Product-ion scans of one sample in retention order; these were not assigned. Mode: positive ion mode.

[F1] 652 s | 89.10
59.071;100.0 / 77.105;6.2 / 75.069;5.6

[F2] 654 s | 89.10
57.078;100.0 / 58.981;50.6 / 77.012;36.9 / 70.053;18.3 / 74.986;9.2 / 79.099;6.1 / 61.088;5.3

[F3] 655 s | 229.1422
211.156;100.0 / 147.101;36.5 / 129.114;29.4 / 187.176;21.0 / 197.112;11.2 / 193.157;9.0 / 201.143;7.7 / 88.108;7.3 / 173.095;4.0

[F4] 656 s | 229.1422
211.120;100.0 / 147.101;39.4 / 129.083;27.7 / 187.160;23.0 / 197.045;13.6 / 193.178;9.7 / 201.132;7.7 / 186.198;6.4 / 111.140;4.7 / 185.140;4.5

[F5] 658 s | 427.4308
339.400;100.0 / 394.839;29.1 / 413.421;16.8 / 409.351;10.2 / 357.400;9.7

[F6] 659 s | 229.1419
211.105;100.0 / 147.046;41.3 / 129.075;29.9 / 187.084;21.1 / 197.088;19.5 / 193.187;13.0 / 111.071;8.3 / 212.218;7.8 / 201.090;7.5 / 169.124;6.5 / 183.107;5.7 / 185.097;4.8 / 214.195;4.1

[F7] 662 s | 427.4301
395.484;100.0 / 394.817;16.2 / 413.333;7.0 / 357.413;5.5 / 409.405;4.7

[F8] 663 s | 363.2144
327.329;100.0 / 309.338;64.0 / 345.377;57.1 / 267.316;26.3 / 297.333;22.1 / 291.318;17.4 / 269.336;15.7 / 281.313;14.9 / 121.150;10.2 / 251.223;9.6 / 279.302;8.7 / 241.280;8.0 / 249.290;8.0 / 315.346;7.1

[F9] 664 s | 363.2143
327.300;100.0 / 309.299;57.3 / 345.303;55.6 / 267.215;25.4 / 297.262;21.2 / 291.274;18.7 / 281.241;14.2 / 269.246;12.3 / 256.321;12.3 / 121.096;9.9 / 241.192;7.3 / 249.189;6.8 / 279.255;6.6 / 223.164;6.4

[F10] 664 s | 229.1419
211.143;100.0 / 147.071;35.9 / 129.098;28.7 / 187.126;28.1 / 197.117;12.3 / 193.125;11.7 / 212.135;9.8 / 201.165;9.1 / 111.062;5.9 / 186.170;5.2 / 214.093;4.8

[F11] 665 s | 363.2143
327.304;100.0 / 309.305;61.1 / 345.251;60.3 / 267.273;28.7 / 297.282;22.4 / 291.282;18.5 / 281.263;14.7 / 269.279;14.4 / 121.130;10.9 / 249.217;8.1 / 241.239;7.6 / 315.348;7.5 / 251.259;7.0 / 279.258;6.8

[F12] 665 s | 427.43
395.461;100.0 / 339.415;50.2 / 394.835;17.4 / 413.419;8.8 / 409.407;5.1 / 357.381;4.9

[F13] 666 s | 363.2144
327.287;100.0 / 309.279;59.1 / 345.285;56.9 / 267.269;28.7 / 297.264;19.4 / 291.267;16.1 / 281.267;15.2 / 269.211;13.0 / 121.111;9.8 / 251.237;7.7 / 301.361;7.4 / 315.293;7.4 / 249.190;7.2 / 241.227;6.7

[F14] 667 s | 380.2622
210.084;100.0 / 280.223;32.3 / 167.050;24.6 / 279.227;23.8 / 209.097;20.5 / 181.054;9.6 / 139.030;8.2 / 153.028;4.6

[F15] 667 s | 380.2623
210.043;100.0 / 280.208;24.1 / 209.111;21.5 / 166.987;18.2 / 279.195;16.4 / 181.043;8.9 / 138.997;6.7 / 153.001;5.5

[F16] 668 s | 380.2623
210.112;100.0 / 280.272;21.3 / 209.128;19.1 / 167.059;17.3 / 279.246;13.6 / 181.050;9.8 / 139.050;6.9 / 153.078;5.7

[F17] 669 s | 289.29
106.118;100.0 / 88.115;28.2 / 107.099;7.6

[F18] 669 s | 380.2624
210.049;100.0 / 280.210;20.5 / 209.065;19.6 / 167.030;17.4 / 279.226;16.4 / 181.042;9.6 / 139.007;6.0 / 152.991;4.3

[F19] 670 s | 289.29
106.135;100.0 / 107.142;13.4

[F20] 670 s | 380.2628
210.089;100.0 / 280.242;22.7 / 209.117;20.4 / 167.042;18.7 / 279.224;17.3 / 181.068;9.5 / 139.044;7.4 / 153.106;5.0

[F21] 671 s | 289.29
106.093;100.0 / 88.109;29.2 / 107.124;12.0 / 102.140;5.6

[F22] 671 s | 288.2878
270.329;100.0 / 106.142;79.5 / 88.096;23.0 / 102.141;6.9 / 271.337;5.7

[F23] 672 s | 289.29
256.839;100.0 / 272.314;52.1 / 246.275;44.2 / 243.301;44.0 / 258.004;33.9 / 233.275;29.6 / 215.221;24.2 / 274.336;21.7 / 201.206;20.5 / 230.227;19.7 / 188.112;18.7 / 203.241;14.5 / 204.205;13.5 / 205.215;11.1

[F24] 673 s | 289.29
272.062;100.0 / 242.271;43.7 / 189.164;12.8 / 274.321;12.0 / 257.176;11.6 / 199.178;8.6 / 184.235;7.6 / 213.041;6.1 / 225.218;4.9 / 247.179;4.8 / 145.161;4.3 / 206.264;4.3 / 232.240;4.2 / 230.203;4.2

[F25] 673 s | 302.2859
201.202;100.0 / 285.300;39.5 / 132.149;37.4 / 202.174;36.8 / 183.212;21.0 / 173.204;12.7 / 104.136;11.4 / 228.288;9.2 / 155.189;5.0 / 131.163;4.8 / 220.217;4.2

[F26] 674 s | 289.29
270.385;100.0 / 106.150;33.8 / 271.342;21.9 / 88.150;14.2 / 102.174;8.2 / 244.358;6.9

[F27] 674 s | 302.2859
201.161;100.0 / 132.106;40.8 / 202.138;39.6 / 285.230;23.8 / 183.146;22.6 / 246.266;17.5 / 104.092;14.0 / 173.137;12.4 / 228.232;9.1 / 131.144;8.6 / 158.153;4.9 / 103.116;4.8 / 155.186;4.4 / 141.109;4.3

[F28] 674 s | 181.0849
163.097;100.0 / 153.083;85.1 / 139.040;42.4 / 135.082;18.0 / 93.109;7.8 / 107.083;7.2 / 149.076;7.0 / 109.103;4.5

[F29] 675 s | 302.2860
201.169;100.0 / 132.097;70.4 / 202.150;42.8 / 104.080;22.9 / 183.130;20.4 / 246.257;16.9 / 131.134;16.5 / 285.232;13.9 / 173.111;13.6 / 158.151;10.4 / 103.092;8.2 / 176.158;7.2 / 150.083;6.0 / 155.110;4.7

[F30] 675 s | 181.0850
163.089;100.0 / 153.057;89.0 / 139.024;46.1 / 135.090;22.6 / 149.015;9.3 / 93.060;8.1 / 121.085;8.1 / 95.113;6.5 / 109.067;4.6 / 137.179;4.6

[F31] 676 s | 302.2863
201.156;100.0 / 132.100;82.6 / 202.151;47.6 / 104.082;26.8 / 183.137;22.9 / 131.116;21.2 / 246.273;18.0 / 158.153;14.0 / 173.149;12.5 / 285.271;12.3 / 103.092;10.7 / 176.175;10.5 / 150.167;6.2 / 220.231;5.5

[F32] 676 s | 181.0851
163.083;100.0 / 153.057;97.7 / 139.042;48.4 / 135.087;23.0 / 93.093;10.6 / 149.027;9.8 / 95.075;9.0 / 121.079;7.7 / 107.084;7.5 / 109.116;6.2 / 136.176;5.6 / 164.080;4.6 / 137.146;4.4

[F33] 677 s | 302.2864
201.164;100.0 / 132.098;97.0 / 202.154;45.0 / 104.091;33.5 / 183.145;22.4 / 131.107;22.3 / 246.260;19.8 / 158.146;16.4 / 103.113;13.1 / 173.145;12.9 / 176.126;12.2 / 285.266;11.2 / 228.205;9.1 / 150.076;8.5

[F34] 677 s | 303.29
132.128;100.0 / 201.154;64.4 / 202.148;43.8 / 104.125;34.8 / 131.176;27.4 / 158.177;16.3 / 183.168;14.2 / 176.163;12.2 / 246.293;11.3 / 133.109;11.2 / 173.142;9.2 / 150.117;7.6 / 228.253;6.5 / 203.130;5.5

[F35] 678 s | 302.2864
201.152;100.0 / 132.100;95.6 / 202.152;41.7 / 104.088;32.3 / 131.117;23.3 / 183.146;23.0 / 246.262;17.8 / 158.146;14.1 / 173.099;13.2 / 103.098;12.7 / 285.257;11.6 / 176.143;11.3 / 228.201;9.6 / 150.087;8.8

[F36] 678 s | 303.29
132.166;100.0 / 201.219;73.3 / 202.184;44.8 / 183.195;16.3 / 158.206;15.2 / 176.211;12.6 / 246.276;12.1 / 173.163;10.6 / 133.158;9.8 / 150.151;8.2 / 228.272;6.6 / 184.197;4.8 / 203.177;4.8 / 159.168;4.3

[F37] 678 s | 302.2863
201.161;100.0 / 132.086;93.9 / 202.179;46.5 / 104.110;32.8 / 131.143;23.6 / 183.156;21.7 / 246.274;19.0 / 158.157;15.5 / 173.147;11.8 / 285.264;11.2 / 228.257;10.8 / 103.125;10.7 / 176.152;10.4 / 150.124;8.5

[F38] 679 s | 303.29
132.149;100.0 / 201.150;70.5 / 202.175;45.9 / 158.183;17.1 / 183.188;16.2 / 176.182;12.6 / 246.300;12.6 / 133.124;9.4 / 173.186;9.0 / 150.163;8.1 / 228.251;7.0 / 203.174;5.2 / 184.195;4.7 / 159.159;4.5

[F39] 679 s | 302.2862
201.163;100.0 / 132.109;89.8 / 202.171;45.6 / 104.118;30.2 / 183.168;21.6 / 131.145;21.3 / 158.179;13.5 / 173.181;12.7 / 103.128;12.5 / 176.148;11.9 / 285.292;11.8 / 228.251;9.2 / 150.105;7.7 / 220.225;4.9

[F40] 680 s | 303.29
132.167;100.0 / 201.216;74.5 / 202.189;41.9 / 183.198;16.9 / 158.206;16.5 / 246.292;13.7 / 176.183;12.8 / 173.209;10.9 / 133.128;8.7 / 150.160;7.8 / 228.266;7.6 / 159.183;4.9 / 155.195;4.3 / 184.226;4.1

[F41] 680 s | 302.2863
201.165;100.0 / 132.094;87.0 / 202.148;41.0 / 104.095;31.8 / 131.118;23.6 / 183.131;20.9 / 246.292;17.8 / 158.162;14.4 / 176.173;12.3 / 285.286;11.5 / 103.101;10.9 / 173.147;10.9 / 228.256;9.9 / 150.144;8.5

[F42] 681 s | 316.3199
106.114;100.0 / 146.096;5.9

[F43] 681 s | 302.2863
201.186;100.0 / 132.107;97.1 / 202.164;46.3 / 104.109;32.5 / 131.143;23.5 / 183.151;22.9 / 246.292;19.8 / 158.159;15.5 / 103.119;14.2 / 173.148;13.9 / 176.170;11.8 / 228.237;10.2 / 285.300;10.1 / 150.134;8.8

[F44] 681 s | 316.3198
106.092;100.0 / 146.092;5.1 / 299.336;4.7 / 102.110;4.3

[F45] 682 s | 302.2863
201.192;100.0 / 132.113;98.5 / 202.155;43.8 / 104.107;33.3 / 131.131;24.9 / 183.163;22.0 / 246.280;20.0 / 158.157;16.9 / 103.102;13.6 / 173.150;12.8 / 176.181;11.5 / 228.258;9.1 / 150.109;8.7 / 285.253;5.7

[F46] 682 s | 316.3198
106.118;100.0 / 299.078;12.2 / 102.136;10.0

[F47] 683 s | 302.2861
132.089;100.0 / 201.125;93.2 / 202.117;45.2 / 104.107;34.1 / 131.089;26.6 / 183.139;19.6 / 158.146;16.7 / 246.266;15.8 / 103.102;14.3 / 176.138;11.8 / 173.095;11.2 / 228.212;9.0 / 150.128;8.1 / 284.331;7.5

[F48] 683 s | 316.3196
102.137;100.0 / 146.112;37.5 / 228.174;20.4 / 158.176;14.4 / 270.314;11.3 / 284.269;10.4 / 273.311;8.0 / 271.312;5.9 / 280.336;4.6

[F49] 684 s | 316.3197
106.131;100.0 / 146.131;4.2

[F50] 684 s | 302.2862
132.118;100.0 / 201.139;80.0 / 202.144;38.3 / 104.110;35.9 / 131.124;28.0 / 183.183;17.6 / 158.173;16.9 / 246.301;15.3 / 103.103;14.6 / 176.166;13.7 / 173.156;12.0 / 150.103;10.8 / 228.271;8.5 / 220.184;5.1

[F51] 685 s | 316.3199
106.123;100.0 / 272.333;16.2 / 102.129;13.5 / 146.116;4.9

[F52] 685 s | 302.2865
132.102;100.0 / 201.174;78.5 / 202.170;41.1 / 104.105;35.7 / 131.138;25.2 / 183.184;19.2 / 158.151;17.1 / 103.115;14.5 / 246.281;13.9 / 173.153;12.4 / 176.154;12.0 / 150.158;9.7 / 228.257;8.9 / 258.260;6.0

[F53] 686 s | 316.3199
106.113;100.0

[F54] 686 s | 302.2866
132.137;100.0 / 201.211;95.9 / 202.164;40.5 / 104.127;36.1 / 131.154;24.6 / 183.186;20.2 / 246.296;17.0 / 158.164;15.7 / 176.176;14.2 / 103.134;13.4 / 173.171;12.0 / 228.245;10.5 / 240.305;8.3 / 285.308;8.0

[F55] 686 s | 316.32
102.137;100.0 / 146.140;26.3 / 215.252;20.0 / 258.272;17.4 / 273.281;17.2 / 271.245;15.9 / 216.227;13.8 / 285.182;9.2 / 118.110;7.2 / 274.314;7.1 / 106.958;6.6 / 301.173;5.8 / 259.064;5.3 / 302.215;4.6

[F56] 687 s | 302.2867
201.163;100.0 / 132.106;85.5 / 202.156;42.5 / 284.343;40.6 / 104.113;28.9 / 183.142;21.5 / 131.117;21.3 / 246.257;18.7 / 158.142;15.0 / 173.125;14.0 / 240.296;12.8 / 103.109;11.5 / 176.134;11.4 / 228.214;10.9

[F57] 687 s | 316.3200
106.125;100.0 / 299.368;12.8 / 254.318;11.8

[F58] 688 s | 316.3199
298.369;100.0 / 106.133;23.5 / 299.351;5.3 / 102.106;4.8

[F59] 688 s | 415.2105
119.123;100.0 / 295.192;37.8 / 133.075;13.3 / 277.154;11.0 / 397.387;8.6 / 247.117;7.6 / 279.212;5.9 / 127.061;5.1 / 259.143;4.2

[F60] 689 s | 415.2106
119.120;100.0 / 295.159;35.8 / 133.075;12.3 / 277.158;11.4 / 397.373;7.2 / 279.171;7.0 / 247.137;6.6 / 127.057;5.6 / 259.215;4.5

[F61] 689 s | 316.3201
216.265;100.0 / 257.288;95.4 / 284.184;83.1 / 271.219;74.3 / 270.283;62.8 / 215.230;59.6 / 259.284;55.9 / 280.310;51.9 / 285.215;38.6 / 301.353;27.7 / 274.305;26.0 / 300.230;18.4 / 302.277;15.5 / 286.176;14.9

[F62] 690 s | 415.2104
119.133;100.0 / 295.212;32.4 / 133.051;13.8 / 397.404;10.4 / 277.156;10.1 / 247.165;8.7 / 127.062;6.4 / 279.206;5.9 / 259.170;4.6

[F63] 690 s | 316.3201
106.112;100.0 / 299.362;55.9 / 272.323;51.1 / 102.118;33.3 / 271.188;14.7 / 273.187;11.0 / 146.079;10.9 / 284.244;8.2 / 270.237;8.2 / 258.240;7.5 / 215.185;7.2 / 216.231;6.1 / 228.200;6.1 / 257.310;5.5

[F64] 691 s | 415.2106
119.132;100.0 / 295.188;35.4 / 133.057;13.7 / 397.394;12.0 / 277.171;11.4 / 247.159;8.5 / 279.164;6.0 / 127.065;5.6 / 302.252;4.3 / 340.410;4.0

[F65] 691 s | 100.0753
69.039;100.0 / 71.087;17.5 / 70.062;15.5 / 82.109;10.8 / 57.065;8.7 / 81.060;8.2 / 55.066;6.0 / 56.044;4.9

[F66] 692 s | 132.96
88.979;100.0 / 101.111;19.2 / 105.107;18.3 / 87.102;8.1

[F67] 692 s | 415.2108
119.097;100.0 / 295.164;35.4 / 133.064;13.3 / 397.395;12.7 / 277.153;10.4 / 247.116;7.5 / 127.069;6.9 / 259.176;5.2 / 279.167;5.2 / 302.266;4.7 / 340.378;4.2

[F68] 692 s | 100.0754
69.092;100.0 / 72.072;27.3 / 83.118;22.2 / 71.055;20.7 / 68.052;10.3 / 58.089;9.0 / 57.088;8.4

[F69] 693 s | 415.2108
119.083;100.0 / 295.192;36.6 / 397.490;16.8 / 396.485;15.2 / 133.060;13.7 / 277.146;10.9 / 247.140;8.1 / 279.178;6.8 / 359.247;5.6 / 356.410;5.3 / 302.247;5.3 / 127.067;5.3 / 259.155;4.8

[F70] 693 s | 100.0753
69.065;100.0 / 72.100;15.2 / 71.055;10.6 / 57.079;5.4

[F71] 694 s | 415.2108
295.249;100.0 / 397.448;44.8 / 133.131;37.9 / 277.233;28.3 / 247.186;25.3 / 359.265;21.0 / 127.109;19.9 / 302.291;16.5 / 279.288;16.4 / 369.290;14.9 / 383.432;11.8 / 259.217;11.1 / 151.195;10.0 / 301.263;8.6

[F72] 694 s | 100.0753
58.089;100.0 / 57.047;89.9 / 70.072;69.6 / 55.031;53.6 / 73.077;24.8 / 81.053;18.4 / 74.987;12.5 / 89.070;12.0

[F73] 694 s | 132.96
88.990;100.0 / 101.029;20.5 / 105.081;15.6 / 87.041;6.2

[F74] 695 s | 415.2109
119.120;100.0 / 295.209;35.5 / 397.419;18.8 / 133.062;12.6 / 277.197;11.4 / 359.232;8.8 / 247.145;7.9 / 279.186;6.0 / 127.080;5.9 / 302.240;5.0 / 259.196;4.4 / 369.203;4.1

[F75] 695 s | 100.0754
58.010;100.0 / 56.945;48.9 / 83.079;44.0 / 82.098;38.1 / 88.992;20.6 / 68.080;16.5 / 74.982;12.4 / 88.075;5.9

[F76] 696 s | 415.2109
119.127;100.0 / 295.223;36.0 / 397.416;22.3 / 133.102;12.6 / 277.172;9.5 / 247.166;8.3 / 359.198;7.4 / 302.291;6.1 / 127.052;5.7 / 279.180;5.5 / 383.400;4.7 / 369.288;4.5 / 259.186;4.0

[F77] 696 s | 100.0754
69.056;100.0 / 55.018;13.4 / 57.064;6.7

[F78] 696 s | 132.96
88.990;100.0 / 101.119;19.0 / 105.123;11.7 / 87.083;5.8

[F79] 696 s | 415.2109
119.125;100.0 / 295.193;33.5 / 397.427;21.9 / 133.096;14.3 / 277.168;10.9 / 247.164;8.2 / 356.433;7.0 / 359.248;5.9 / 279.212;5.6 / 302.231;5.5 / 127.043;5.2 / 340.422;4.6 / 259.206;4.2

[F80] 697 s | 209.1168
153.139;100.0 / 139.105;39.4 / 191.153;11.3 / 135.112;10.0 / 163.140;5.5 / 149.132;4.4

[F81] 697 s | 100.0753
68.933;100.0 / 72.046;23.5 / 82.042;7.8 / 81.052;7.2

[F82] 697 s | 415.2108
119.093;100.0 / 295.186;35.2 / 397.384;23.1 / 133.073;13.3 / 277.144;13.0 / 356.404;10.7 / 302.235;9.6 / 359.220;9.4 / 279.267;6.7 / 247.092;6.2 / 383.312;5.6 / 127.024;5.6 / 340.416;5.2 / 369.272;4.9

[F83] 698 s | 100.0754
69.014;100.0 / 72.050;22.7 / 70.074;10.3 / 68.046;8.8 / 56.994;7.1 / 55.039;4.8

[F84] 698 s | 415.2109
119.134;100.0 / 397.465;39.7 / 295.224;37.4 / 302.274;14.8 / 359.261;14.3 / 133.103;12.1 / 277.167;10.9 / 369.285;10.6 / 301.253;8.2 / 383.424;7.3 / 247.151;7.1 / 355.388;7.1 / 279.229;6.3 / 160.141;5.3

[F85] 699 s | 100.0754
83.119;100.0 / 74.962;28.9 / 56.997;20.5 / 89.112;19.5 / 59.082;13.6 / 73.024;11.6 / 81.078;9.6 / 81.918;7.2

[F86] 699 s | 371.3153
259.273;100.0 / 129.104;50.2 / 241.220;38.1 / 147.103;36.9 / 339.307;19.8 / 111.124;14.7 / 355.129;11.1 / 310.899;9.8 / 353.366;5.2

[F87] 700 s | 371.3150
259.274;100.0 / 129.110;51.4 / 241.223;37.7 / 147.111;36.2 / 339.303;19.1 / 111.141;13.8 / 355.095;11.5 / 310.906;9.3 / 353.386;4.7

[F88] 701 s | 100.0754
83.095;100.0 / 57.072;37.6 / 75.000;34.1 / 84.117;8.2 / 89.045;6.6 / 90.004;4.3 / 54.021;4.3

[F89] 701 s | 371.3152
259.230;100.0 / 129.099;50.9 / 147.073;40.0 / 241.176;38.6 / 339.290;17.0 / 111.113;14.1 / 355.045;11.2 / 353.335;4.8 / 311.218;4.1

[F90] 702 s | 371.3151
259.214;100.0 / 129.093;51.1 / 241.189;37.2 / 147.084;36.6 / 339.305;15.9 / 111.120;13.8 / 355.090;10.0 / 311.099;6.8 / 353.325;5.9

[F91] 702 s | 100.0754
69.053;100.0 / 72.105;20.9 / 82.079;14.7 / 55.024;8.1 / 56.982;6.6 / 74.982;6.2

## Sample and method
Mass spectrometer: LTQ Orbitrap Velos (Thermo Scientific)
This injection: run type: pooled QC
Project: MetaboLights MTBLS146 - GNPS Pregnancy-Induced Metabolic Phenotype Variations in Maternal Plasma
